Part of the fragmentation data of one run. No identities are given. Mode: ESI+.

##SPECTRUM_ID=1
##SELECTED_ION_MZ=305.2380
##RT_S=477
n	mass	Relative intensity [%]
1	264.1324	53
2	261.1232	100
3	174.1219	45
4	153.8741	64
END

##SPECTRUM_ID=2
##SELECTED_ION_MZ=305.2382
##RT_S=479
n	mass	Relative intensity [%]
1	284.3126	100
2	280.3364	79
3	167.9122	48
4	105.0738	88
END

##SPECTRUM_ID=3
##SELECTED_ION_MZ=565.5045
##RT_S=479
n	mass	Relative intensity [%]
1	563.3027	19
2	562.3566	21
3	547.5063	18
4	294.9442	17
5	283.2647	100
6	265.2513	49
7	248.2449	16
8	247.2402	24
9	226.9490	29
10	207.1374	17
11	153.1295	17
12	151.1516	18
13	141.1763	20
14	107.0915	18
END

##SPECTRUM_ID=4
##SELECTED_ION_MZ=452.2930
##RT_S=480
n	mass	Relative intensity [%]
1	450.6858	77
2	449.3896	60
3	449.3275	75
4	441.3004	81
5	429.2754	75
6	416.2700	62
7	384.2203	73
8	383.3080	65
9	329.1859	65
10	291.2368	62
11	263.0079	94
12	259.0240	65
13	232.2063	100
14	187.1601	69
END

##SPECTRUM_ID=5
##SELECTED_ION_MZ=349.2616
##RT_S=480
n	mass	Relative intensity [%]
1	347.2574	100
2	327.3829	47
3	306.2547	29
4	298.7123	24
5	275.8126	30
6	263.0918	26
7	251.2010	20
8	237.0259	38
9	184.0933	42
10	137.8942	20
11	122.1406	41
END

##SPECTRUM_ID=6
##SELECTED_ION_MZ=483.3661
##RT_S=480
n	mass	Relative intensity [%]
1	481.8101	28
2	481.3671	100
3	480.3458	20
4	453.1143	23
5	452.3064	30
6	452.1954	13
7	439.2290	14
8	437.1917	30
9	406.8711	19
10	373.2400	20
11	365.1748	22
12	359.2357	18
13	226.9486	15
14	187.1438	25
END

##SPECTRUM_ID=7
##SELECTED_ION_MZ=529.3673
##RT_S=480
n	mass	Relative intensity [%]
1	527.4395	76
2	527.3344	80
3	511.4235	88
4	467.3834	78
5	463.2011	78
6	451.0534	76
7	395.2094	92
8	383.3586	76
9	365.2851	80
10	363.2112	100
11	327.2209	78
12	254.1495	94
13	220.1301	90
14	119.0892	86
END

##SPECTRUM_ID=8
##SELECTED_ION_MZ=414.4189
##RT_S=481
n	mass	Relative intensity [%]
1	412.4866	34
2	412.4073	32
3	412.2159	30
4	397.4282	40
5	396.4276	100
6	377.2186	27
7	350.2769	38
8	349.2791	44
9	318.8293	26
10	318.3817	39
11	304.0123	56
12	251.7660	43
13	222.1160	33
14	142.0809	38
END

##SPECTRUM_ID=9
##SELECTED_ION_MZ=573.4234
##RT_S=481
n	mass	Relative intensity [%]
1	573.4310	100
2	571.4895	27
3	570.4908	26
4	570.3007	34
5	504.3770	33
6	502.2115	27
7	449.3685	24
8	438.1494	28
9	414.2833	26
10	277.1496	28
11	259.0208	39
12	258.1982	29
13	192.8056	29
14	164.1295	39
END

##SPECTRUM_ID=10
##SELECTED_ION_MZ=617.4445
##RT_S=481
n	mass	Relative intensity [%]
1	617.4493	100
2	615.4579	16
3	615.4125	21
4	615.3658	19
5	614.4264	18
6	607.1026	28
7	593.1683	16
8	551.3540	20
9	466.3126	36
10	447.2833	15
11	420.9494	22
12	339.2937	24
13	327.2365	24
14	295.2722	31
END

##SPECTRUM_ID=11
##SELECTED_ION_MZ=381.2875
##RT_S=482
n	mass	Relative intensity [%]
1	379.3319	32
2	379.2970	32
3	379.2462	32
4	340.1813	25
5	336.2867	26
6	321.2502	28
7	316.2237	34
8	315.2271	100
9	305.3148	31
10	265.2201	38
11	243.0260	42
12	206.0014	43
13	174.1874	36
14	167.0311	33
END

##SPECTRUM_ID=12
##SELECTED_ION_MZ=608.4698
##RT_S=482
n	mass	Relative intensity [%]
1	606.4382	59
2	605.4312	46
3	543.4238	46
4	542.9924	45
5	526.0826	46
6	519.3436	41
7	486.2040	41
8	352.2608	49
9	351.2418	61
10	336.9111	47
11	327.2279	100
12	316.2295	41
13	291.9334	55
14	238.2284	52
END

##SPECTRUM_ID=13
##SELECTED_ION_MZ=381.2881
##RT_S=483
n	mass	Relative intensity [%]
1	379.3057	35
2	363.6699	60
3	358.1949	82
4	338.9268	100
5	316.2223	23
6	315.2269	98
7	312.0282	28
8	292.2495	50
9	183.0953	93
10	134.9974	15
END

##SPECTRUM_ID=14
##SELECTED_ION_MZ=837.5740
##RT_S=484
n	mass	Relative intensity [%]
1	837.5808	100
2	834.5464	24
3	738.5138	35
4	566.8878	24
5	533.3242	24
6	499.2760	24
7	497.3434	26
8	493.2683	26
9	449.3047	27
10	432.9403	23
11	385.2661	24
12	327.2385	31
13	162.9433	29
14	158.9615	29
END

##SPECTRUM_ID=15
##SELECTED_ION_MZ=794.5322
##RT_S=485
n	mass	Relative intensity [%]
1	794.5290	67
2	792.1783	58
3	791.4670	63
4	776.7598	64
5	661.4447	63
6	537.2983	59
7	532.7729	66
8	451.2052	83
9	430.8971	73
10	395.2961	69
11	320.8579	58
12	229.0807	55
13	206.1757	64
14	168.0666	100
END

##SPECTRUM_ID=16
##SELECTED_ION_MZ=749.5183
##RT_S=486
n	mass	Relative intensity [%]
1	746.5840	69
2	745.5566	64
3	730.8484	68
4	685.4233	100
5	619.3741	76
6	416.2135	69
7	406.9391	97
8	338.9636	68
9	321.8640	68
10	286.0632	58
11	259.1712	68
12	226.9500	66
13	211.0423	76
14	207.1198	66
END

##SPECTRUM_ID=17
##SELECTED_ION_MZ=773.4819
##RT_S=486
n	mass	Relative intensity [%]
1	771.4717	23
2	771.2394	21
3	770.0460	24
4	725.4778	19
5	713.4665	17
6	706.5172	52
7	705.5064	100
8	566.8738	17
9	499.9183	18
10	498.8998	34
11	431.9123	19
12	306.9480	20
13	226.9650	17
14	158.9791	17
END

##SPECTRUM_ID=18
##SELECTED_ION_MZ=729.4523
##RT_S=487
n	mass	Relative intensity [%]
1	727.4600	24
2	726.3523	13
3	686.4975	17
4	683.4550	14
5	663.5045	23
6	662.4898	55
7	662.3200	13
8	661.4821	100
9	616.1047	13
10	568.0214	14
11	496.3545	13
12	489.2137	16
13	391.1051	12
14	302.1308	13
END

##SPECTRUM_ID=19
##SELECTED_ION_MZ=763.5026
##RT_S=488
n	mass	Relative intensity [%]
1	759.6436	64
2	702.7529	54
3	693.1780	54
4	656.1572	64
5	654.4658	83
6	641.7281	100
7	531.3180	78
8	489.2130	85
9	459.2822	58
10	413.4087	58
11	404.2738	66
12	401.2183	73
13	353.2516	76
14	158.9642	73
END

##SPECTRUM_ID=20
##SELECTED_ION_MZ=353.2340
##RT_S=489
n	mass	Relative intensity [%]
1	351.2267	32
2	332.3202	30
3	331.3044	100
4	314.3000	38
5	313.3098	45
6	313.2880	40
7	309.2221	32
8	307.1502	44
9	264.8960	38
10	198.1983	39
11	147.0847	42
12	130.1259	35
13	129.0746	32
14	111.0648	32
END

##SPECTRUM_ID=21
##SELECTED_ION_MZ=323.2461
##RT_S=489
n	mass	Relative intensity [%]
1	321.2679	81
2	266.1673	66
3	151.1139	66
4	123.0770	100
END

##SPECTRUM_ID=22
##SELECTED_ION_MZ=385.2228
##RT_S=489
n	mass	Relative intensity [%]
1	383.3105	61
2	383.1999	77
3	368.3533	63
4	367.3150	75
5	342.4093	49
6	327.2266	77
7	323.2544	54
8	316.2365	100
9	315.2316	70
10	309.2921	46
11	250.0193	77
12	239.1015	68
13	145.1025	81
14	143.0837	47
END

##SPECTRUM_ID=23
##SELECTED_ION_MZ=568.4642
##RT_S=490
n	mass	Relative intensity [%]
1	566.8442	24
2	553.4632	21
3	552.4458	36
4	551.4516	100
5	510.4009	20
6	492.0439	23
7	441.3577	20
8	430.9109	45
9	362.9209	46
10	328.2252	17
11	294.9397	23
12	289.1070	17
13	226.9502	40
14	158.9713	19
END

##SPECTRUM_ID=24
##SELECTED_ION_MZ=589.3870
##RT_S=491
n	mass	Relative intensity [%]
1	587.5405	46
2	587.4092	100
3	587.3196	70
4	568.3690	53
5	559.3775	80
6	549.3915	67
7	524.1295	56
8	472.2741	63
9	456.8404	43
10	388.8521	41
11	294.8270	59
12	249.1542	49
13	158.9638	40
14	128.8506	40
END

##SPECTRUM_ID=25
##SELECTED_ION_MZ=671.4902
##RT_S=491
n	mass	Relative intensity [%]
1	668.9686	93
2	635.3401	100
3	577.4609	74
4	544.2911	72
5	469.9247	77
6	450.8709	98
7	409.9433	74
8	395.1296	84
9	335.2215	68
10	330.3925	72
11	216.9269	91
12	158.9638	72
13	146.1255	68
14	136.0214	77
END

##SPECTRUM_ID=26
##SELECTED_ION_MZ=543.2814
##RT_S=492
n	mass	Relative intensity [%]
1	540.4209	74
2	539.8936	63
3	511.8637	75
4	477.2177	70
5	474.2880	98
6	448.7309	60
7	439.3242	61
8	376.2834	100
9	359.9634	74
10	313.3055	68
11	281.2695	70
12	270.9795	70
13	242.7745	65
14	135.0066	93
END

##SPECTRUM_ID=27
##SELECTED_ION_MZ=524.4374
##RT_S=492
n	mass	Relative intensity [%]
1	524.4442	38
2	521.3679	15
3	509.4413	23
4	508.4314	20
5	507.4276	100
6	491.2853	17
7	453.2025	17
8	442.3551	21
9	441.3459	24
10	439.3326	16
11	419.3821	17
12	388.8878	15
13	293.1721	16
14	216.0795	15
END

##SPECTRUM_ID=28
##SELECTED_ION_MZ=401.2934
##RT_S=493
n	mass	Relative intensity [%]
1	399.3432	34
2	398.2979	64
3	386.8662	93
4	384.3025	100
5	363.2613	70
6	363.0901	52
7	357.1454	64
8	343.8071	100
9	338.3488	66
10	304.9502	55
11	300.2211	95
12	263.1146	73
13	151.0701	64
14	87.0982	32
END

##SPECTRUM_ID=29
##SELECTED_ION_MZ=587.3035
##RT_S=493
n	mass	Relative intensity [%]
1	585.7033	80
2	585.4288	55
3	583.8936	61
4	568.3588	74
5	568.0125	70
6	539.6868	56
7	536.2201	62
8	523.3843	61
9	397.8491	62
10	375.2886	59
11	256.7581	64
12	239.0896	71
13	184.8909	71
14	142.9394	100
END

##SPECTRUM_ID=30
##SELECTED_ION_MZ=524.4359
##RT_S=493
n	mass	Relative intensity [%]
1	522.3876	49
2	521.3510	80
3	509.4139	87
4	508.4331	75
5	507.4176	61
6	507.2645	52
7	441.3573	100
8	419.4076	82
9	411.8849	64
10	388.1317	62
11	308.1456	54
12	282.7408	72
13	269.1993	84
14	227.9589	67
END

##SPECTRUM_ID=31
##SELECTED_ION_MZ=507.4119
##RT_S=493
n	mass	Relative intensity [%]
1	505.4015	56
2	505.3478	48
3	505.2449	43
4	470.3012	26
5	463.3651	100
6	441.3508	25
7	432.2126	52
8	386.2910	52
9	381.3274	66
10	307.7998	69
11	301.2151	69
12	283.1727	51
13	221.1295	61
14	133.0851	80
END

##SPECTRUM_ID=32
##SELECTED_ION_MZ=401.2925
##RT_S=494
n	mass	Relative intensity [%]
1	399.3326	88
2	399.1990	16
3	399.0045	24
4	398.3303	100
5	393.3634	13
6	389.2414	20
7	381.2568	31
8	363.2601	32
9	313.2035	24
10	250.9674	26
11	225.9287	25
12	218.2088	6
END

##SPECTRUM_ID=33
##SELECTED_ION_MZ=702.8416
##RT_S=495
n	mass	Relative intensity [%]
1	700.0009	43
2	698.5325	40
3	679.5789	38
4	669.4479	42
5	635.3334	52
6	632.3530	56
7	566.8885	58
8	431.9884	44
9	430.9213	41
10	397.0786	41
11	387.3197	38
12	362.9098	60
13	158.9715	100
14	142.9409	43
END

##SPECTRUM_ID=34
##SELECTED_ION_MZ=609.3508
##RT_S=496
n	mass	Relative intensity [%]
1	576.8817	15
2	562.8898	20
3	531.4665	20
4	531.4128	19
5	530.4113	21
6	529.4048	100
7	497.3647	17
8	477.2263	16
9	469.1866	16
10	428.8125	14
11	404.9293	14
12	378.2465	15
13	341.0474	14
14	278.1736	20
END

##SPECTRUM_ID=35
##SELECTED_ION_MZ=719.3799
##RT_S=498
n	mass	Relative intensity [%]
1	687.4557	18
2	601.4525	23
3	600.4511	50
4	599.4457	100
5	555.4300	21
6	511.3919	18
7	375.1945	21
8	283.1175	18
9	265.1059	19
10	263.2362	20
11	239.0853	18
12	226.9531	17
13	213.9955	19
14	137.1329	17
END

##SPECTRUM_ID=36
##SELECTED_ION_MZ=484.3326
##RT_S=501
n	mass	Relative intensity [%]
1	482.7697	46
2	482.3035	45
3	482.2567	55
4	481.7606	100
5	481.2725	78
6	415.7388	46
7	371.2509	59
8	362.8964	49
9	311.2274	48
10	289.2413	45
11	243.1316	44
12	185.1339	48
13	117.0887	43
14	116.1194	50
END

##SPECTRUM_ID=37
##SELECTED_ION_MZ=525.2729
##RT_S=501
n	mass	Relative intensity [%]
1	495.3521	100
2	495.3168	47
3	488.8145	46
4	474.8263	39
5	459.7516	55
6	459.2780	54
7	459.2482	49
8	388.8553	64
9	353.2441	51
10	320.8652	60
11	319.1776	39
12	265.1068	40
13	240.9209	48
14	184.8989	44
END

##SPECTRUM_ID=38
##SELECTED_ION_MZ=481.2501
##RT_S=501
n	mass	Relative intensity [%]
1	479.4694	37
2	479.3601	31
3	479.3256	35
4	476.5800	31
5	464.8053	40
6	429.2960	32
7	415.2236	47
8	401.0549	26
9	371.2360	41
10	369.2097	45
11	331.2039	40
12	255.1658	47
13	234.1817	51
14	214.1562	100
END

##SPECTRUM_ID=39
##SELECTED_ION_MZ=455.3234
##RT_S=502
n	mass	Relative intensity [%]
1	453.3608	43
2	419.3591	94
3	410.6825	82
4	408.2862	80
5	344.1470	41
6	341.3136	57
7	282.1457	10
8	257.2433	100
9	176.8350	47
END

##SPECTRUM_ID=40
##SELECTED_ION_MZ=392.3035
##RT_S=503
n	mass	Relative intensity [%]
1	390.2000	72
2	389.2492	68
3	386.2512	53
4	383.3426	56
5	377.8872	75
6	369.8062	71
7	358.3116	47
8	353.2775	50
9	350.2743	100
10	325.9832	53
11	306.9792	61
12	226.9469	65
13	181.7942	57
14	123.9219	64
END

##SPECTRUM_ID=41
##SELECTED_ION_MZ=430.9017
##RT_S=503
n	mass	Relative intensity [%]
1	429.2976	20
2	428.3023	11
3	387.2140	10
4	362.9264	10
5	299.1972	11
6	228.9482	9
7	227.9525	11
8	226.9518	100
9	226.9020	11
10	226.0693	8
11	176.8213	9
12	158.9665	15
13	156.0616	9
14	106.9671	13
END

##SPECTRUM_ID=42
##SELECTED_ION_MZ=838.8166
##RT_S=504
n	mass	Relative intensity [%]
1	774.7529	26
2	770.8302	41
3	705.1813	28
4	703.4806	28
5	702.8573	100
6	687.0185	28
7	634.8663	37
8	566.8800	61
9	499.9077	32
10	498.9025	31
11	430.9052	28
12	270.9159	28
13	226.9543	83
14	158.9633	25
END

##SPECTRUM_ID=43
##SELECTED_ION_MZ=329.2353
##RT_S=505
n	mass	Relative intensity [%]
1	321.6785	69
2	304.2814	49
3	295.2481	65
4	289.9882	49
5	286.2802	100
6	285.2694	46
7	269.2703	56
8	263.1982	53
9	259.1264	53
10	182.1782	59
11	176.9405	41
12	124.1193	58
13	118.1117	48
14	103.0757	51
END

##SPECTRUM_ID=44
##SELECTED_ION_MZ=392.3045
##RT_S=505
n	mass	Relative intensity [%]
1	390.2239	78
2	354.2884	98
3	350.2653	82
4	333.3152	73
5	329.2472	100
6	304.2239	94
7	224.1345	84
8	150.0881	55
END

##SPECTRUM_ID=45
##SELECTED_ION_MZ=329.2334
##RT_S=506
n	mass	Relative intensity [%]
1	327.3724	87
2	327.2175	73
3	313.2746	53
4	301.0113	57
5	295.7582	75
6	287.2801	45
7	286.2862	93
8	285.2563	100
9	269.2679	75
10	263.1243	75
11	219.8233	57
12	190.2057	40
13	187.9098	57
14	137.1335	48
END

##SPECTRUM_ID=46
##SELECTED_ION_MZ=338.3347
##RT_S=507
n	mass	Relative intensity [%]
1	322.8007	57
2	322.3110	67
3	321.3165	49
4	303.3120	64
5	275.2743	77
6	252.2433	52
7	240.2327	62
8	221.2331	51
9	209.1818	54
10	167.1419	100
11	153.1566	48
12	135.1272	74
13	134.9977	81
14	125.1304	72
END

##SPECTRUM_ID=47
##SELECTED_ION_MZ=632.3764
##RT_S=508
n	mass	Relative intensity [%]
1	628.8613	17
2	599.3885	24
3	598.9000	22
4	598.3951	100
5	550.3030	16
6	547.2352	15
7	498.9006	27
8	475.2385	15
9	431.9224	15
10	430.9198	43
11	362.9609	18
12	362.9266	26
13	226.9550	48
14	158.9603	18
END

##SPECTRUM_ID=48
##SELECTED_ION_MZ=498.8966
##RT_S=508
n	mass	Relative intensity [%]
1	497.2463	10
2	496.3503	12
3	495.8410	10
4	461.8023	11
5	457.8887	14
6	440.3284	11
7	430.9167	19
8	410.2302	13
9	369.4240	12
10	362.9227	23
11	297.0224	14
12	294.9508	12
13	226.9534	100
14	184.9557	13
END

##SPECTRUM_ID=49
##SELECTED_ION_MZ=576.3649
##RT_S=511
n	mass	Relative intensity [%]
1	576.3708	100
2	574.4072	61
3	565.3856	38
4	546.8809	25
5	532.8602	26
6	512.8643	24
7	464.8650	24
8	441.3418	26
9	439.1703	30
10	399.2829	26
11	289.1786	26
12	252.1006	28
13	226.9590	23
14	111.1214	23
END

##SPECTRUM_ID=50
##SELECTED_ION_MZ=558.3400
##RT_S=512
n	mass	Relative intensity [%]
1	556.3184	7
2	554.8608	11
3	525.8704	7
4	525.3578	28
5	524.8596	30
6	524.3594	100
7	496.1149	6
8	491.2437	9
9	457.7989	6
10	456.6711	6
11	436.4136	6
12	343.3049	6
13	331.2001	6
14	158.9666	6
END

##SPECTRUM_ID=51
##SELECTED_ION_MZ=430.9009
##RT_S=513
n	mass	Relative intensity [%]
1	429.3163	9
2	428.4508	9
3	428.3107	8
4	428.2160	9
5	362.9296	8
6	361.2677	8
7	311.2975	9
8	276.9705	12
9	227.9525	9
10	226.9533	100
11	219.2096	10
12	164.9361	10
13	158.9691	17
14	132.0812	13
END

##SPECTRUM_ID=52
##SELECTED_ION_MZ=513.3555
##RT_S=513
n	mass	Relative intensity [%]
1	511.8425	10
2	511.3446	36
3	510.8462	48
4	510.3482	100
5	510.2455	9
6	443.3537	11
7	387.2697	9
8	371.2284	8
9	255.1630	8
10	226.9535	8
11	214.1576	19
12	197.2472	9
13	185.1346	11
14	115.1116	11
END

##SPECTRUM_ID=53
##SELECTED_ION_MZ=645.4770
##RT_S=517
n	mass	Relative intensity [%]
1	643.6011	86
2	643.5309	68
3	643.4355	84
4	641.5830	70
5	624.7365	100
6	612.3767	91
7	602.4342	91
8	532.3286	100
9	430.9188	65
10	320.8657	84
11	317.8994	81
12	310.2806	82
13	267.8526	100
14	202.1271	84
END

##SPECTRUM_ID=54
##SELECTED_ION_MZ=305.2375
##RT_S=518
n	mass	Relative intensity [%]
1	303.1630	31
2	263.1276	100
3	226.9534	92
4	220.2130	72
END

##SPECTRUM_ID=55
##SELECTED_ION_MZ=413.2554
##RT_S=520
n	mass	Relative intensity [%]
1	411.3034	100
2	407.3679	39
3	395.3626	47
4	380.7200	67
5	364.3148	41
6	311.1529	41
7	301.1398	96
8	219.1827	42
9	181.8556	42
10	171.0049	64
11	170.0278	78
12	140.9606	42
13	117.0690	71
14	105.0693	47
END

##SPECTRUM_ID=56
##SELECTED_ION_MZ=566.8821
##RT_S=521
n	mass	Relative intensity [%]
1	565.3677	20
2	565.3147	21
3	564.5153	20
4	564.1653	22
5	430.9179	100
6	364.9228	23
7	363.1153	21
8	362.9289	74
9	313.1854	20
10	294.9352	43
11	269.1526	21
12	227.9521	20
13	226.9503	48
14	158.9604	22
END

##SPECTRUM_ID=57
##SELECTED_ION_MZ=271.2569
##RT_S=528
n	mass	Relative intensity [%]
1	269.2151	37
2	250.1294	32
3	245.2337	29
4	243.2340	100
5	163.1466	30
6	134.9997	34
END

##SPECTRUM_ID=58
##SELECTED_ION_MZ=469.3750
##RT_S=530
n	mass	Relative intensity [%]
1	467.3846	53
2	466.3665	58
3	466.1008	63
4	463.0894	37
5	462.3401	32
6	461.2837	30
7	425.3289	55
8	420.2177	75
9	392.2425	85
10	366.1367	75
11	359.2121	77
12	278.8313	85
13	226.9646	100
14	189.0403	63
END

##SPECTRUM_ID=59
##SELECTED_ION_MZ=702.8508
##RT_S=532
n	mass	Relative intensity [%]
1	698.9332	19
2	685.6741	19
3	684.7259	18
4	670.4481	19
5	498.9035	29
6	431.9158	59
7	430.9094	100
8	362.9345	37
9	340.3467	20
10	294.9543	20
11	272.1526	22
12	226.9523	77
13	158.9714	20
14	119.1392	19
END

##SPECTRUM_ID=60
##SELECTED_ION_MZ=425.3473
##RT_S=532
n	mass	Relative intensity [%]
1	423.2543	85
2	422.1876	69
3	405.2870	96
4	394.2722	72
5	367.9451	80
6	345.1404	69
7	342.2697	69
8	341.3498	100
9	291.2029	72
10	285.8346	78
11	268.2530	89
12	226.9514	98
13	211.1523	76
14	159.1173	78
END

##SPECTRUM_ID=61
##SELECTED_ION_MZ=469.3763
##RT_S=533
n	mass	Relative intensity [%]
1	469.3833	100
2	467.8101	14
3	467.3453	11
4	467.3152	19
5	466.3593	15
6	404.9229	10
7	403.2226	16
8	402.9429	16
9	399.2679	10
10	385.1732	9
11	362.8855	17
12	332.9489	5
13	330.8423	13
END

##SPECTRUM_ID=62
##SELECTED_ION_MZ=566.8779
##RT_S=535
n	mass	Relative intensity [%]
1	564.4941	20
2	564.4326	19
3	499.8690	20
4	431.9162	33
5	430.9121	50
6	362.9271	52
7	329.1359	17
8	294.9418	33
9	252.7684	18
10	243.1817	22
11	226.9517	100
12	214.1565	26
13	185.1374	24
14	158.9649	63
END

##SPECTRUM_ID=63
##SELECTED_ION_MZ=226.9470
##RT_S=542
n	mass	Relative intensity [%]
1	226.9439	21
2	225.2023	28
3	225.1366	12
4	223.0332	26
5	189.1364	12
6	184.9826	34
7	175.1526	48
8	160.0172	16
9	158.9652	100
10	158.8260	19
11	143.9539	49
12	130.9195	16
13	90.9777	35
END

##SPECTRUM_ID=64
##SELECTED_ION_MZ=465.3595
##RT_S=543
n	mass	Relative intensity [%]
1	463.3062	38
2	463.2136	26
3	463.1407	27
4	366.8873	23
5	362.9334	31
6	341.3121	34
7	341.0621	15
8	329.0406	27
9	226.9504	100
10	199.0451	21
END

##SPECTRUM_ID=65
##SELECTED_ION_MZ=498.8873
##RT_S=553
n	mass	Relative intensity [%]
1	497.3117	8
2	497.2771	8
3	496.8289	9
4	496.4830	10
5	466.3296	9
6	430.9208	51
7	403.3298	12
8	388.8569	10
9	362.9188	39
10	294.9357	22
11	226.9522	100
12	158.9671	19
13	139.0042	8
14	134.1548	9
END

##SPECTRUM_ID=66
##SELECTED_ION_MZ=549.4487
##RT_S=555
n	mass	Relative intensity [%]
1	547.8553	88
2	547.4095	75
3	547.3479	88
4	546.6355	84
5	546.3826	82
6	545.8726	80
7	485.3671	66
8	393.2183	79
9	318.2614	77
10	285.1818	64
11	277.2201	77
12	181.9879	95
13	162.9412	100
14	131.8597	66
END

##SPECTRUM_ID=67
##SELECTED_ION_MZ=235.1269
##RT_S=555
n	mass	Relative intensity [%]
1	235.1299	100
2	233.1173	20
3	223.1527	15
4	197.8823	17
5	130.0922	5
6	130.0218	41
END

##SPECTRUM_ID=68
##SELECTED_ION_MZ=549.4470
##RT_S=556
n	mass	Relative intensity [%]
1	547.4363	66
2	530.6544	82
3	529.3807	63
4	512.2847	66
5	511.3167	63
6	511.2686	60
7	508.1488	78
8	481.2591	63
9	416.3245	65
10	298.3589	58
11	296.2998	60
12	291.1731	100
13	289.0239	65
14	226.9597	83
END

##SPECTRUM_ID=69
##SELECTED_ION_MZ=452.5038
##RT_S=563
n	mass	Relative intensity [%]
1	450.3906	74
2	449.0273	67
3	381.9225	54
4	352.7884	56
5	337.1273	78
6	318.8652	57
7	317.2041	96
8	270.3073	74
9	261.0205	76
10	257.3071	61
11	226.9498	78
12	190.9807	78
13	167.9354	67
14	141.0368	100
END

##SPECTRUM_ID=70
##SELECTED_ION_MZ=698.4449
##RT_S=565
n	mass	Relative intensity [%]
1	696.8384	27
2	696.6755	27
3	695.9245	23
4	694.2454	28
5	686.0471	41
6	676.4318	25
7	673.1385	26
8	624.8428	23
9	498.8998	58
10	430.9112	63
11	362.9308	100
12	226.9566	60
13	158.9660	37
14	123.1175	26
END

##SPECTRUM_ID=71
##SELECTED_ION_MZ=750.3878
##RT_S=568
n	mass	Relative intensity [%]
1	748.8793	17
2	748.5404	29
3	746.5544	22
4	713.3969	20
5	712.3820	28
6	711.3732	31
7	710.3959	25
8	709.3809	100
9	694.3544	19
10	693.3533	21
11	316.0534	22
12	299.1155	17
13	220.1010	17
14	158.9720	18
END

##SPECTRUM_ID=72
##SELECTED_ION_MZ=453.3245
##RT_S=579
n	mass	Relative intensity [%]
1	451.2012	77
2	450.3307	63
3	432.2990	63
4	418.3277	79
5	414.2628	58
6	413.2923	100
7	385.2341	58
8	370.8367	79
9	352.7990	62
10	343.6812	69
11	316.1906	71
12	242.1828	71
13	209.0607	71
14	144.9875	63
END

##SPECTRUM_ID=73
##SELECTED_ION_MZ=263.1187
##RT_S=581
n	mass	Relative intensity [%]
1	261.1528	100
2	169.8520	12
3	92.0613	63
END

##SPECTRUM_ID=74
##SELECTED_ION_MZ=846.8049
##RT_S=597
n	mass	Relative intensity [%]
1	838.8419	43
2	833.2429	49
3	776.7993	54
4	514.8634	44
5	509.8359	42
6	472.8985	42
7	366.9074	47
8	362.9496	43
9	299.1459	51
10	293.1011	57
11	242.9203	43
12	226.9436	100
13	158.9667	43
14	131.0563	56
END

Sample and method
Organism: Homo sapiens
Instrument: maXis
Preparation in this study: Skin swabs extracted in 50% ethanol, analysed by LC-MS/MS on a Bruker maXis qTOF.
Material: facial skin swab
Time: day 1
Study: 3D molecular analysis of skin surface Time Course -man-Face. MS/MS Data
